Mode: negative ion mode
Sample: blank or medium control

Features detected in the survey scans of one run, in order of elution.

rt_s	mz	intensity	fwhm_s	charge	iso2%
592	306.036	4.6e4	22	-	-
594	189.023	6.6e4	40	-	-
594	124.002	5.9e4	12	-	-
594	255.026	5.5e4	34	-	-
594	167.019	5.4e4	44	-	-
594	207.999	4.8e4	14	-	-
594	111.044	4.7e4	34	-	-
596	204.023	8.9e4	12	-	-
596	189.004	6.4e4	16	-	-
596	271.227	5.1e4	26	-	-
596	205.158	4.9e4	26	-	-
596	126.018	4.7e4	12	-	-
598	136.008	1.6e5	85	-	-
598	140.034	6.1e4	69	-	-
600	149.987	1.7e5	87	-	-
600	208.015	1.3e5	36	-	-
600	228.999	9.4e4	165	-	-
600	180.988	7.6e4	65	-	-
600	368.035	7.4e4	91	-	-
600	178.024	7.2e4	182	-	-
600	277.183	6.6e4	20	-	-
600	128.011	6.2e4	34	-	-
600	199.036	4.9e4	12	-	-
600	181.998	4.1e4	12	-	-
603	309.027	8.3e4	89	-	-
603	225.024	7.1e4	28	-	-
603	116.042	6.7e4	83	-	-
603	187.132	6.2e4	18	-	-
603	242.175	5.5e4	75	-	-
605	301.010	6.5e4	57	-	-
605	180.007	5.8e4	16	-	-
605	265.147	5.7e4	63	-	-
607	71.012	5.4e4	12	-	-
607	174.505	5.4e4	42	-	-
607	351.027	4.6e4	28	-	-
607	141.029	4.3e4	12	-	-
609	77.013	8.0e4	87	-	-
609	356.063	6.4e4	52	-	-
609	273.088	5.8e4	42	-	-
609	297.036	5.0e4	18	-	-
609	160.948	4.7e4	24	-	-
609	241.047	4.6e4	12	-	-
610	208.015	1.1e5	32	-	-
610	237.004	5.1e4	10	-	-
610	115.997	4.6e4	14	-	-
612	160.510	1.3e5	52	-	-
614	180.957	6.4e4	14	-	-
614	172.105	6.1e4	120	-	-
616	145.122	5.5e4	30	-	-
616	112.050	5.4e4	14	-	-
618	172.969	6.3e4	12	-	-
620	303.026	5.9e4	32	-	-
620	264.035	4.5e4	24	-	-
623	194.018	1.7e5	31	-	-
623	136.021	6.7e4	83	-	-
623	225.024	6.4e4	28	-	-
623	156.101	4.9e4	40	-	-
625	136.019	1.6e5	275	-	-
625	125.003	1.5e5	104	-	-
625	290.015	7.6e4	76	-	-
625	130.057	6.7e4	22	-	-
625	180.007	6.4e4	19	-	-
625	112.014	6.1e4	15	-	-
625	133.085	6.1e4	49	-	-
625	368.053	6.0e4	17	-	-
625	168.101	5.8e4	97	-	-
625	282.251	5.1e4	43	-	-
625	90.008	5.1e4	37	-	-
625	110.071	4.5e4	17	-	-
627	243.024	7.0e4	42	-	-
627	99.044	6.9e4	73	-	-
627	338.053	6.3e4	14	-	-
627	141.054	5.4e4	17	-	-
627	296.258	5.2e4	17	-	-
627	231.999	4.0e4	18	-	-
629	136.009	1.4e5	52	-	-
629	149.008	8.7e4	136	-	-
629	205.007	8.1e4	187	-	-
629	126.018	5.6e4	22	-	-
629	393.058	3.9e4	21	-	-
631	149.987	1.4e5	51	-	-
631	106.039	1.2e5	8	-	-
631	295.021	7.8e4	39	-	-
631	343.032	7.1e4	51	-	-
631	189.004	6.8e4	61	-	-
631	250.946	3.9e4	16	-	-
633	208.015	1.2e5	49	-	-
633	177.091	7.0e4	61	-	-
633	390.047	5.7e4	16	-	-
635	158.933	9.1e4	10	-	-
635	330.027	7.5e4	45	-	-
635	216.908	7.4e4	12	-	-
635	170.017	7.0e4	28	-	-
635	173.514	7.0e4	88	-	-
635	194.926	5.6e4	16	-	-
635	169.909	5.5e4	18	-	-
637	308.046	8.9e4	29	-	-
637	159.001	7.9e4	36	-	-
637	93.000	5.7e4	77	-	-
637	164.001	4.6e4	18	-	-
639	139.050	6.4e4	33	-	-
639	130.094	6.2e4	38	-	-
639	136.939	5.9e4	16	-	-
639	162.954	5.5e4	12	-	-
639	192.004	4.4e4	24	-	-
639	248.025	4.0e4	22	-	-
641	150.029	5.6e4	19	-	-
643	185.028	6.6e4	37	-	-
643	248.079	6.3e4	55	-	-
643	278.042	6.1e4	16	-	-
643	87.027	5.5e4	12	-	-
645	118.940	1.7e5	39	-	-
645	277.183	7.8e4	94	-	-
645	302.015	5.0e4	16	-	-
645	211.025	4.6e4	18	-	-
647	134.034	1.1e5	10	-	-
647	112.050	6.9e4	29	-	-
647	239.058	4.7e4	21	-	-
649	194.018	1.5e5	36	-	-
649	99.007	6.0e4	57	-	-
649	333.027	5.6e4	59	-	-
649	128.011	5.4e4	16	-	-
649	160.948	4.7e4	23	-	-
651	378.072	6.9e4	21	-	-
651	115.050	6.7e4	53	-	-
651	352.040	4.4e4	12	-	-
653	406.042	5.7e4	29	-	-
653	243.024	5.5e4	25	-	-
655	269.248	6.5e4	146	-	-
657	107.049	6.6e4	27	-	-
657	192.004	5.9e4	8	-	-
657	135.946	5.7e4	18	-	-
657	253.011	5.0e4	27	-	-
659	150.000	1.7e5	57	-	-
659	177.988	1.2e5	144	-	-
659	409.053	6.2e4	67	-	-
661	124.002	7.7e4	104	-	-
661	241.047	6.1e4	22	-	-
661	297.152	5.9e4	24	-	-
661	162.029	5.6e4	35	-	-
661	331.031	4.5e4	22	-	-
663	235.169	6.6e4	174	-	-
663	153.019	6.0e4	16	-	-
663	238.107	5.7e4	47	-	-
663	199.036	4.6e4	14	-	-
663	76.969	4.2e4	35	-	-
665	92.024	9.1e4	63	-	-
665	280.235	5.6e4	27	-	-
665	303.026	5.4e4	23	-	-
665	149.984	4.5e4	25	-	-
667	140.034	5.8e4	41	-	-
667	112.014	5.5e4	35	-	-
667	144.073	4.3e4	8	-	-
670	259.010	4.9e4	74	-	-
670	118.039	4.3e4	10	-	-
672	125.096	5.5e4	22	-	-
672	181.023	5.3e4	18	-	-
674	194.019	1.5e5	35	-	-
674	124.993	1.1e5	29	-	-
674	330.027	5.7e4	25	-	-
674	163.060	5.2e4	25	-	-
674	185.028	5.1e4	20	-	-
674	180.007	4.9e4	33	-	-
674	171.013	4.5e4	20	-	-
676	149.987	1.2e5	96	-	-
676	198.012	8.9e4	31	-	-
676	295.021	6.7e4	25	-	-
676	71.012	4.5e4	25	-	-
678	173.993	6.1e4	14	-	-
678	351.027	5.6e4	18	-	-
678	125.004	5.2e4	20	-	-
678	357.047	4.9e4	63	-	-
678	260.042	4.9e4	45	-	-
678	158.089	4.8e4	27	-	-
678	227.164	4.1e4	34	-	-
680	116.981	1.3e5	114	-	-
680	134.034	9.5e4	40	-	-
680	189.023	6.3e4	45	-	-
680	79.955	5.6e4	53	-	-
680	142.003	4.6e4	16	-	-
682	130.057	7.5e4	22	-	-
682	184.060	5.7e4	22	-	-
682	128.011	4.6e4	43	-	-
684	305.032	7.4e4	65	-	-
684	172.096	6.0e4	55	-	-
684	115.050	5.8e4	16	-	-
684	159.001	5.6e4	28	-	-
684	162.955	5.1e4	29	-	-
686	257.238	5.9e4	43	-	-
686	114.935	5.3e4	30	-	-
688	150.029	7.7e4	160	-	-
688	264.035	4.9e4	27	-	-
688	268.070	4.2e4	17	-	-
690	195.007	6.7e4	128	-	-
690	265.147	6.4e4	18	-	-
690	225.024	5.6e4	26	-	-
690	76.968	4.2e4	12	-	-
692	228.999	1.0e5	67	-	-
692	197.030	6.6e4	14	-	-
692	99.044	5.9e4	31	-	-
